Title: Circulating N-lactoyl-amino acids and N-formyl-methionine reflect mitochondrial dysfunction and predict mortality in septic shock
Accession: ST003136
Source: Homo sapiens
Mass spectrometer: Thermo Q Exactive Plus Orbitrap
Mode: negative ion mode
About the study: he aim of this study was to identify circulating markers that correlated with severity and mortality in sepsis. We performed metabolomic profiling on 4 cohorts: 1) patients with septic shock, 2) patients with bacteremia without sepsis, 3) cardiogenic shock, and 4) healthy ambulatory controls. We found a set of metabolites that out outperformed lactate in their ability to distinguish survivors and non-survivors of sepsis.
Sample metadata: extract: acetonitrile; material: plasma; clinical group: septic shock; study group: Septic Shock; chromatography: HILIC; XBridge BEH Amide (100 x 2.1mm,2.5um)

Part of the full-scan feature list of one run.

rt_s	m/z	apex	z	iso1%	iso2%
180	341.110	5.0e4	-	-	-
181	284.089	2.2e5	1	13	-
181	158.082	1.3e5	-	-	-
181	87.012	1.0e5	-	-	-
181	136.076	4.8e4	-	-	-
181	346.082	4.7e4	-	-	-
181	157.051	4.1e4	-	-	-
181	152.046	3.9e4	-	-	-
181	356.099	3.6e4	-	-	-
181	366.092	2.9e4	-	-	-
183	142.020	1.7e5	-	-	-
183	362.084	9.9e4	-	-	-
183	423.060	3.1e4	-	-	-
183	298.037	3.1e4	-	-	-
183	300.016	2.9e4	-	-	-
183	321.998	2.9e4	-	-	-
184	177.040	3.8e5	-	-	-
184	124.002	2.2e5	-	-	-
184	301.011	1.1e5	-	-	-
184	159.103	9.8e4	-	-	-
184	213.002	8.9e4	-	-	-
184	236.000	4.6e4	-	-	-
184	256.026	4.5e4	-	-	-
184	120.057	4.2e4	-	-	-
184	240.036	3.8e4	-	-	-
184	173.039	2.8e4	-	-	-
185	91.030	2.6e5	-	-	-
185	275.997	9.0e4	-	-	-
185	213.997	3.7e4	-	-	-
187	428.106	2.7e5	-	-	-
187	192.990	1.8e5	-	-	-
187	241.995	1.3e5	-	-	-
187	74.962	5.6e4	-	-	-
187	194.987	5.0e4	-	-	-
187	344.208	3.5e4	-	-	-
187	143.021	3.5e4	-	-	-
187	405.029	3.3e4	-	-	-
187	407.281	3.2e4	-	-	-
188	426.085	4.7e5	-	-	-
188	119.947	2.6e5	-	-	-
188	306.058	2.5e5	-	-	-
188	435.089	1.8e5	-	-	-
188	428.082	1.3e5	-	-	-
188	275.989	9.0e4	-	-	-
188	121.944	8.6e4	-	-	-
188	382.059	6.1e4	-	-	-
189	213.017	7.7e5	-	-	-
189	273.992	2.7e5	-	-	-
189	215.014	2.6e5	-	-	-
189	97.041	2.1e5	-	-	-
189	199.805	9.8e4	-	-	-
189	383.047	9.6e4	-	-	-
189	303.083	8.9e4	-	-	-
189	220.013	7.8e4	-	-	-
189	224.819	7.1e4	-	-	-
189	195.087	5.1e4	-	-	-
189	135.066	5.0e4	-	-	-
190	286.925	8.8e5	-	-	-
190	612.196	4.9e5	1	28	-
190	154.881	3.6e5	-	-	-
190	210.842	3.5e5	-	-	-
190	250.949	3.4e5	-	-	-
190	431.122	2.9e5	1	20	-
190	737.260	2.8e5	1	39	-
190	208.845	2.6e5	-	-	-
190	504.165	2.4e5	-	-	-
190	269.151	2.2e5	-	-	-
190	284.775	2.1e5	-	-	-
190	252.946	2.0e5	-	-	-
190	337.040	2.0e5	-	-	-
190	212.839	1.8e5	-	-	-
190	693.233	1.3e5	-	-	-
190	201.027	1.2e5	-	-	-
190	168.858	1.0e5	-	-	-
190	166.860	1.0e5	-	-	-
190	226.816	9.5e4	-	-	-
190	590.164	9.3e4	-	-	-
190	443.075	8.8e4	-	-	-
190	320.164	8.0e4	-	-	-
190	317.066	7.9e4	-	-	-
190	342.734	7.6e4	-	-	-
190	129.024	7.1e4	-	-	-
190	358.137	7.0e4	-	-	-
190	378.122	7.0e4	-	-	-
190	320.066	6.1e4	-	-	-
190	173.829	5.8e4	-	-	-
190	387.096	4.4e4	-	-	-
190	211.098	3.6e4	-	-	-
191	85.030	8.6e5	-	-	-
191	108.902	5.5e5	-	-	-
191	123.902	4.9e5	-	-	-
191	110.899	3.6e5	-	-	-
191	171.832	2.3e5	-	-	-
191	158.871	2.1e5	-	-	-
191	160.868	1.9e5	-	-	-
191	202.072	1.6e5	-	-	-
191	273.075	1.6e5	-	-	-
191	476.183	1.5e5	-	-	-
191	132.900	1.4e5	-	-	-
191	194.906	1.3e5	-	-	-
